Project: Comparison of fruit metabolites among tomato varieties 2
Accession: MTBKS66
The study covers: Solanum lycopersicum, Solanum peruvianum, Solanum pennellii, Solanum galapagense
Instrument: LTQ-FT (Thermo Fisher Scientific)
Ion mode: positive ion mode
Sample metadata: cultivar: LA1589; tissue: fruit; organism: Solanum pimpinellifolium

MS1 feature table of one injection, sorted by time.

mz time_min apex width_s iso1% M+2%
610.294 13.77 9.1e3 36 - -
680.245 13.77 5.1e3 11 - -
409.111 13.80 3.6e4 10 - -
143.118 13.80 1.1e4 10 - -
810.879 13.80 8.8e3 29 - -
206.085 13.80 7.9e3 8 - -
580.169 13.83 5.9e4 10 - -
207.159 13.83 9.3e3 22 - -
540.603 13.83 6.6e3 18 - -
377.041 13.86 5.1e4 18 11 -
279.101 13.86 2.1e4 12 - -
252.217 13.86 1.1e4 29 - -
251.139 13.89 4.0e4 8 - -
464.133 13.91 1.4e4 17 - -
434.148 13.94 6.9e4 10 - -
566.153 13.94 3.8e4 12 29 -
810.432 13.94 1.4e4 62 85 -
198.185 13.94 1.3e4 39 - -
427.207 13.97 7.0e4 8 - -
379.038 13.97 5.1e4 64 - -
208.100 13.97 3.4e4 8 - -
442.137 13.97 2.7e4 8 - -
235.182 13.97 2.0e4 20 - -
376.042 13.97 1.9e4 29 - -
309.998 13.97 9.8e3 12 - -
236.184 14.00 3.6e4 17 - -
625.803 14.00 3.5e4 10 63 -
378.039 14.00 1.8e4 20 - -
272.097 14.00 1.5e4 8 - -
1118.722 14.00 1.4e4 96 - -
324.207 14.00 1.0e4 10 - -
239.212 14.00 8.4e3 22 - -
249.206 14.02 2.5e4 12 - -
266.232 14.02 2.4e4 17 - -
328.139 14.02 2.1e4 12 - -
810.377 14.02 1.3e4 9 - -
580.169 14.08 7.9e4 12 - -
474.154 14.08 6.1e4 10 - -
1139.647 14.08 1.1e4 27 - -
469.353 14.17 2.6e4 63 - -
454.151 14.19 4.9e4 8 - -
414.284 14.22 9.2e4 14 - -
466.169 14.25 5.2e4 9 - -
472.180 14.25 4.0e4 10 - -
810.875 14.25 1.8e4 14 - -
566.152 14.28 5.2e4 7 - -
524.181 14.31 8.4e4 9 - -
550.156 14.31 4.3e4 10 - -
276.053 14.37 3.0e4 8 - -
346.149 14.37 2.2e4 10 - -
378.038 14.37 2.1e4 25 - -
312.129 14.39 3.3e4 5 - -
272.092 14.39 1.7e4 7 - -
142.097 14.42 3.4e4 14 - -
312.130 14.45 8.6e4 5 - -
377.041 14.48 5.2e4 25 - -
811.917 14.48 2.8e4 30 - -
810.376 14.48 1.3e4 10 - -
324.207 14.48 1.1e4 32 - -
249.206 14.50 3.0e4 19 - -
266.162 14.50 2.8e4 10 - -
266.232 14.50 2.5e4 14 - -
198.185 14.50 1.3e4 31 - -
252.217 14.53 1.2e4 18 - -
224.186 14.53 1.2e4 41 - -
143.118 14.53 1.2e4 48 - -
1139.651 14.53 1.1e4 38 - -
332.116 14.56 4.1e4 7 - -
561.238 14.56 3.2e4 7 - -
179.081 14.56 1.4e4 9 - -
531.317 14.59 2.3e4 8 - -
173.128 14.59 1.5e4 18 - -
1123.678 14.59 1.2e4 79 - -
1101.661 14.59 6.2e3 15 - -
610.273 14.62 2.7e4 143 - -
810.397 14.62 2.6e4 29 - -
171.076 14.62 1.6e4 22 - -
541.281 14.62 1.0e4 20 - -
811.417 14.66 8.6e4 252 - -
302.105 14.66 6.3e4 8 - -
759.234 14.66 2.1e4 8 - -
346.150 14.66 1.9e4 10 - -
818.411 14.66 1.5e4 73 - -
330.112 14.66 1.3e4 18 - -
382.029 14.66 1.2e4 48 - -
766.234 14.69 3.2e4 11 - -
142.097 14.72 3.7e4 15 - -
752.217 14.75 3.0e4 7 - -
266.233 14.75 2.8e4 52 - -
445.104 14.75 2.6e4 11 - -
412.120 14.78 7.7e4 9 - -
984.355 14.78 6.3e4 7 - -
556.217 14.78 5.9e4 11 18 -
207.113 14.78 1.3e4 15 - -
378.045 14.78 6.8e3 20 - -
452.158 14.81 1.4e4 7 - -
556.209 14.81 1.2e4 9 - -
312.165 14.84 6.4e4 9 - -
332.116 14.84 4.2e4 9 - -
142.097 14.84 4.2e4 13 - -
